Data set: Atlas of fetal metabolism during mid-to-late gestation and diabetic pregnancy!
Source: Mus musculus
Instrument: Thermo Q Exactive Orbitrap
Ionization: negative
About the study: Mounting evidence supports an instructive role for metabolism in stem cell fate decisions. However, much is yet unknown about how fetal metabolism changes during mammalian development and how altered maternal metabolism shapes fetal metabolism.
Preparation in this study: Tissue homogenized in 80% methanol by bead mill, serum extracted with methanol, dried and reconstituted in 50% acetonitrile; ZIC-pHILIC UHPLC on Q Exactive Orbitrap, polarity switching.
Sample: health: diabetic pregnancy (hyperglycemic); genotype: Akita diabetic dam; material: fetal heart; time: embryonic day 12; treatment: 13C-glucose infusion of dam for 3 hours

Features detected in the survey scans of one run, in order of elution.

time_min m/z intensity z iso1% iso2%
2.28 217.071 6.8e4 - - -
2.28 189.029 5.4e4 - - -
2.28 112.960 4.9e4 - - -
2.28 381.202 4.5e4 - - -
2.33 170.995 1.8e5 - - -
2.33 118.039 1.5e5 - - -
2.33 221.081 1.3e5 - - -
2.33 170.081 8.1e4 - - -
2.33 158.081 5.8e4 - - -
2.33 301.047 5.7e4 - - -
2.33 170.100 4.2e4 - - -
2.39 121.134 2.1e5 - - -
2.39 93.033 2.0e5 - - -
2.39 121.004 1.3e5 - - -
2.39 108.020 1.1e5 - - -
2.39 121.100 7.1e4 - - -
2.39 120.958 6.6e4 - - -
2.39 206.138 6.3e4 - - -
2.39 183.065 6.0e4 - - -
2.39 229.107 5.4e4 - - -
2.39 296.081 5.1e4 - - -
2.39 76.030 3.2e4 - - -
2.44 120.020 9.7e4 - - -
2.44 357.060 5.4e4 - - -
2.49 111.007 1.1e5 - - -
2.49 78.041 7.4e4 - - -
2.49 187.060 5.7e4 - - -
2.54 242.982 2.3e5 - - -
2.54 245.102 3.6e4 - - -
2.59 194.012 1.6e5 - - -
2.59 182.987 8.9e4 - - -
2.59 99.007 6.7e4 - - -
2.64 168.049 1.6e5 - - -
2.64 182.954 1.0e5 - - -
2.64 182.897 6.2e4 - - -
2.64 151.050 5.5e4 - - -
2.64 163.014 5.1e4 - - -
2.64 184.987 3.4e4 - - -
2.70 138.055 1.5e5 - - -
2.70 147.065 9.0e4 - - -
2.70 238.127 7.6e4 - - -
2.70 429.884 6.1e4 - - -
2.70 192.032 5.4e4 - - -
2.70 112.959 5.2e4 - - -
2.70 299.258 3.6e4 - - -
2.70 208.064 3.6e4 - - -
2.70 215.055 3.5e4 - - -
2.70 231.134 3.5e4 - - -
2.75 232.118 5.3e4 - - -
2.75 187.107 4.9e4 - - -
2.75 219.086 4.6e4 - - -
2.75 367.110 3.7e4 - - -
2.75 166.076 3.6e4 - - -
2.75 220.146 3.3e4 - - -
2.75 355.097 2.4e4 - - -
2.80 137.034 1.1e5 - - -
2.80 143.034 8.8e4 - - -
2.80 136.014 8.2e4 - - -
2.80 435.378 7.1e4 2 46 -
2.80 121.053 6.4e4 - - -
2.80 177.021 5.8e4 - - -
2.80 147.011 5.2e4 - - -
2.80 127.039 5.1e4 - - -
2.80 161.081 4.7e4 - - -
2.80 211.037 4.5e4 - - -
2.80 88.047 4.3e4 - - -
2.80 190.017 3.9e4 - - -
2.80 162.029 3.8e4 - - -
2.80 113.034 3.0e4 - - -
2.80 174.076 2.5e4 - - -
2.86 199.060 1.9e5 - - -
2.86 155.070 1.7e5 - - -
2.86 171.065 1.7e5 - - -
2.86 206.045 1.2e5 - - -
2.86 154.062 9.6e4 - - -
2.86 135.944 9.6e4 - - -
2.86 183.029 8.7e4 - - -
2.86 221.056 8.6e4 - - -
2.86 207.076 6.9e4 - - -
2.86 417.463 5.8e4 - - -
2.86 122.966 5.2e4 - - -
2.86 156.065 4.2e4 - - -
2.86 191.091 4.1e4 - - -
2.86 490.148 4.0e4 - - -
2.86 112.039 3.4e4 - - -
2.86 580.840 3.3e4 - - -
2.86 141.091 3.2e4 - - -
2.86 213.185 3.1e4 - - -
2.86 416.626 2.9e4 - - -
2.86 455.139 2.7e4 - - -
2.86 272.018 2.3e4 - - -
2.91 250.036 9.8e4 - - -
2.91 377.141 5.6e4 - - -
2.91 217.118 5.2e4 - - -
2.91 188.938 2.7e4 - - -
2.91 201.087 2.1e4 - - -
2.96 119.070 1.1e5 - - -
2.96 227.066 7.8e4 1 27 -
2.96 435.628 4.7e4 - - -
2.96 151.015 3.7e4 - - -
2.96 197.962 3.4e4 - - -
2.96 136.039 2.8e4 - - -
2.96 111.044 2.5e4 - - -
3.02 204.065 2.0e5 - - -
3.02 136.998 1.4e5 - - -
3.02 416.094 5.6e4 - - -
3.02 137.939 3.8e4 - - -
3.02 116.933 2.4e4 - - -
3.02 421.167 2.0e4 - - -
3.07 281.098 1.1e5 - - -
3.07 213.011 5.5e4 - - -
3.07 161.063 4.9e4 - - -
3.07 446.176 4.4e4 - - -
3.07 152.533 3.9e4 - - -
3.07 254.730 3.9e4 - - -
3.07 186.039 3.6e4 - - -
3.07 146.081 3.5e4 - - -
3.07 353.101 2.7e4 - - -
3.07 462.092 2.4e4 - - -
3.07 77.013 2.1e4 - - -
3.07 200.092 1.8e4 - - -
3.07 159.028 1.8e4 - - -
3.12 207.065 1.6e5 - - -
3.12 259.013 8.7e4 - - -
3.12 436.113 8.3e4 - - -
3.12 136.990 7.5e4 - - -
3.12 154.013 6.5e4 - - -
3.12 438.110 2.5e4 - - -
3.12 169.086 1.8e4 - - -
3.12 125.899 1.6e4 - - -
3.17 114.054 8.7e4 - - -
3.17 198.076 5.7e4 - - -
3.17 182.045 3.7e4 - - -
3.17 325.106 3.2e4 - - -
3.17 239.016 2.8e4 - - -
3.17 251.066 2.3e4 - - -
3.17 231.005 2.1e4 - - -
3.17 445.199 1.8e4 - - -
3.23 240.084 1.2e5 - - -
3.23 163.070 8.6e4 - - -
3.23 130.930 4.6e4 - - -
3.23 139.013 4.1e4 - - -
3.23 262.066 3.2e4 - - -
3.23 254.079 3.1e4 - - -
3.23 713.205 2.6e4 - - -
3.23 162.067 2.5e4 - - -
3.23 184.953 2.1e4 - - -
3.23 704.391 1.9e4 - - -
3.23 182.976 1.8e4 - - -
3.23 203.091 1.7e4 - - -
3.23 107.049 1.7e4 - - -
3.23 269.079 1.5e4 - - -
3.28 429.189 6.6e4 - - -
3.28 194.048 5.2e4 - - -
3.28 163.017 4.6e4 - - -
3.28 218.067 4.5e4 - - -
3.28 456.234 3.9e4 - - -
3.28 218.135 3.4e4 - - -
3.28 132.011 3.1e4 - - -
3.28 182.996 2.9e4 - - -
3.28 293.175 2.5e4 - - -
3.28 530.652 2.4e4 - - -
3.33 90.017 2.3e5 - - -
3.33 266.089 1.2e5 - - -
3.33 462.190 9.5e4 1 23 -
3.33 207.543 5.7e4 - - -
3.33 322.076 3.6e4 - - -
3.33 116.927 2.5e4 - - -
3.33 518.216 2.0e4 - - -
3.33 111.007 2.0e4 - - -
3.33 114.018 1.6e4 - - -
3.33 301.049 1.5e4 - - -
3.39 177.075 5.3e4 - - -
3.39 200.001 4.5e4 - - -
3.39 485.198 3.3e4 - - -
3.39 114.935 3.3e4 - - -
3.39 177.039 3.2e4 - - -
3.39 171.076 1.8e4 - - -
3.39 215.066 1.7e4 - - -
3.44 198.003 1.2e5 - - -
3.44 182.991 9.1e4 - - -
3.44 221.029 5.3e4 - - -
3.44 218.138 4.6e4 - - -
3.44 344.111 4.5e4 - - -
3.44 440.140 2.5e4 - - -
3.44 105.054 2.4e4 - - -
3.44 400.053 2.2e4 - - -
3.44 106.039 1.9e4 - - -
3.49 124.999 1.7e5 - - -
3.49 153.018 8.7e4 - - -
3.49 187.096 6.3e4 - - -
3.49 382.098 5.8e4 - - -
3.49 144.029 3.4e4 - - -
3.49 180.040 2.4e4 - - -
3.49 145.059 2.3e4 - - -
3.49 166.046 2.0e4 - - -
3.49 517.214 1.6e4 - - -
3.54 274.111 2.8e4 - - -
3.54 133.060 2.1e4 - - -
3.54 165.054 1.7e4 - - -
3.54 198.953 1.6e4 - - -
3.54 100.039 1.4e4 - - -
3.60 189.003 2.4e5 - - -
3.60 117.018 2.4e5 - - -
3.60 110.974 1.8e5 - - -
3.60 157.049 1.7e5 - - -
3.60 164.001 1.2e5 - - -
3.60 215.128 1.2e5 - - -
3.60 71.012 1.0e5 - - -
3.60 161.008 6.5e4 - - -
3.60 408.113 3.8e4 - - -
3.60 516.911 3.6e4 - - -
3.60 330.085 3.0e4 - - -
3.60 379.014 2.8e4 - - -
3.60 188.055 1.8e4 - - -
3.65 142.049 1.6e5 1 13 -
3.65 181.026 1.3e5 - - -
3.65 256.742 1.1e5 3 56 -
3.65 385.127 9.6e4 - - -
3.65 193.081 8.2e4 - - -
3.65 88.039 5.4e4 - - -
3.65 338.769 4.8e4 - - -
3.65 356.028 3.9e4 - - -
3.65 400.136 3.8e4 - - -
3.65 765.203 3.0e4 - - -
3.65 402.152 2.4e4 - - -
3.65 409.181 2.4e4 - - -
3.65 210.985 2.2e4 - - -
3.65 470.809 1.9e4 - - -
3.65 457.478 1.8e4 - - -
3.65 299.109 1.6e4 - - -
3.70 175.060 8.2e4 - - -
3.70 216.086 5.1e4 - - -
3.70 100.003 3.6e4 - - -
3.70 72.992 3.1e4 - - -
3.70 412.727 2.9e4 - - -
3.70 107.059 2.8e4 - - -
3.70 364.096 2.7e4 - - -
3.70 182.974 2.6e4 - - -
3.76 103.050 9.9e4 - - -
3.76 103.028 7.1e4 - - -
3.76 103.042 5.7e4 - - -
3.76 321.090 5.0e4 - - -
3.76 485.152 3.6e4 - - -
3.76 103.024 3.0e4 - - -
3.76 379.171 2.1e4 - - -
3.76 187.999 1.8e4 - - -
3.81 298.105 1.6e5 - - -
3.81 103.035 5.1e4 - - -
3.81 179.010 3.7e4 - - -
3.81 179.058 3.1e4 - - -
3.81 326.124 2.8e4 - - -
3.81 208.118 2.7e4 - - -
3.81 213.185 1.9e4 - - -
3.81 149.044 1.7e4 - - -
3.86 112.050 1.4e5 - - -
3.86 183.041 1.3e5 - - -
3.86 302.064 7.1e4 - - -
3.86 359.124 5.2e4 - - -
3.86 103.066 3.7e4 - - -
3.86 382.599 2.7e4 - - -
3.86 182.930 2.2e4 - - -
3.91 82.953 1.6e5 - - -
3.91 103.027 8.2e4 - - -
3.91 292.139 6.3e4 - - -
3.91 84.950 5.0e4 - - -
3.91 103.011 4.6e4 - - -
3.91 93.000 3.9e4 - - -
3.91 460.175 3.7e4 - - -
3.91 350.108 3.6e4 - - -
3.91 226.107 3.6e4 - - -
3.91 387.117 3.4e4 - - -
3.91 210.079 3.1e4 - - -
3.91 413.127 2.0e4 - - -
3.97 327.022 1.1e5 - - -
3.97 147.044 4.6e4 - - -
3.97 199.037 4.3e4 - - -
3.97 406.461 4.1e4 - - -
3.97 301.139 2.9e4 - - -
3.97 367.115 2.8e4 - - -
3.97 329.020 2.8e4 - - -
3.97 298.159 2.6e4 - - -
3.97 168.057 1.8e4 - - -
4.02 92.044 1.4e5 - - -
4.02 90.035 1.3e5 - - -
4.02 201.056 1.0e5 - - -
4.02 189.054 8.5e4 - - -
4.02 182.988 8.3e4 - - -
4.02 211.062 4.5e4 - - -
4.02 410.086 4.5e4 - - -
4.02 422.086 3.9e4 - - -
4.02 714.188 2.7e4 - - -
4.02 150.022 2.3e4 - - -
4.02 243.086 2.2e4 - - -
4.02 180.065 1.5e4 - - -
4.07 89.016 1.5e5 - - -
4.07 243.061 1.4e5 - - -
4.07 89.028 1.4e5 - - -
4.07 186.044 1.2e5 - - -
4.07 334.596 1.1e5 - - -
4.07 193.049 1.1e5 - - -
4.07 92.056 1.0e5 - - -
4.07 92.045 7.0e4 - - -
4.07 148.060 6.4e4 - - -
4.07 193.061 6.2e4 - - -
4.07 92.038 4.7e4 - - -
4.07 277.822 3.0e4 - - -
4.07 188.051 2.6e4 - - -
4.07 91.052 2.6e4 - - -
4.07 346.628 2.5e4 - - -
4.07 305.086 2.3e4 - - -
4.07 242.103 2.1e4 - - -
4.07 263.093 1.9e4 - - -
4.13 89.045 2.1e5 - - -
4.13 89.029 1.7e5 - - -
4.13 89.035 1.6e5 - - -
4.13 89.018 1.5e5 - - -
4.13 737.202 1.1e5 - - -
4.13 90.028 9.7e4 - - -
4.13 245.077 8.1e4 - - -
4.13 337.113 7.3e4 - - -
4.13 561.172 6.6e4 - - -
4.13 374.112 6.0e4 - - -
4.13 79.582 5.7e4 - - -
4.13 513.837 4.9e4 - - -
4.13 166.077 3.4e4 - - -
4.13 116.958 3.4e4 - - -
4.13 296.099 2.9e4 - - -
4.13 169.086 2.7e4 - - -
4.13 265.043 2.6e4 - - -
4.13 250.144 1.9e4 - - -
4.18 90.017 1.3e5 - - -
4.18 423.133 9.9e4 - - -
4.18 182.937 8.1e4 - - -
4.18 137.023 7.6e4 - - -
4.18 233.083 6.9e4 - - -
4.18 926.307 5.7e4 1 44 -
4.18 604.138 3.1e4 - - -
4.18 213.112 2.5e4 - - -
4.18 239.039 2.4e4 - - -
4.18 279.038 2.3e4 - - -
4.23 560.171 1.8e5 2 71 -
4.23 671.230 6.8e4 1 44 -
4.23 162.021 6.2e4 - - -
4.23 486.663 4.9e4 - - -
4.23 328.044 4.5e4 - - -
4.23 715.286 3.5e4 - - -
4.23 174.076 2.5e4 - - -
4.29 357.106 1.9e5 - - -
4.29 339.049 8.4e4 - - -
4.29 370.765 7.4e4 - - -
4.29 226.082 5.9e4 - - -
4.29 279.582 5.8e4 - - -
4.29 391.620 4.7e4 - - -
4.29 738.205 4.4e4 - - -
4.29 223.038 3.7e4 - - -
4.29 603.437 3.4e4 - - -
4.29 522.905 2.4e4 - - -
4.29 335.543 2.2e4 - - -
4.29 260.128 2.1e4 - - -
4.29 79.692 1.9e4 - - -
4.34 135.030 1.8e5 - - -
4.34 185.080 9.4e4 - - -
4.34 172.060 8.2e4 - - -
4.34 349.108 7.2e4 - - -
4.34 197.021 6.3e4 - - -
4.34 339.097 4.8e4 - - -
4.34 181.016 4.4e4 - - -
4.34 165.076 3.9e4 - - -
4.34 483.149 3.9e4 - - -
4.34 355.045 3.8e4 - - -
4.34 610.181 3.5e4 - - -
4.34 402.079 2.9e4 - - -
4.34 227.092 2.5e4 - - -
4.34 514.267 2.5e4 - - -
4.34 185.044 2.3e4 - - -
4.34 215.055 1.8e4 - - -
4.39 116.034 1.5e5 - - -
4.39 92.036 9.8e4 - - -
4.39 79.469 7.4e4 - - -
4.39 335.183 6.9e4 - - -
4.39 335.050 6.5e4 - - -
4.39 396.070 5.6e4 - - -
4.39 407.120 5.2e4 - - -
4.39 130.071 4.5e4 - - -
4.39 744.218 4.2e4 - - -
4.39 455.139 4.2e4 3 64 -
4.39 727.219 3.6e4 - - -
4.39 219.076 3.1e4 - - -
4.39 243.123 2.7e4 - - -
4.39 125.023 2.6e4 - - -
4.39 391.871 2.5e4 - - -
4.39 231.123 2.5e4 - - -
4.39 253.216 2.2e4 - - -
4.39 297.242 2.2e4 - - -
4.45 510.666 2.2e5 2 42 -
4.45 357.608 7.8e4 - - -
4.45 335.178 7.6e4 2 36 -
4.45 335.091 7.3e4 - - -
4.45 193.070 5.7e4 - - -
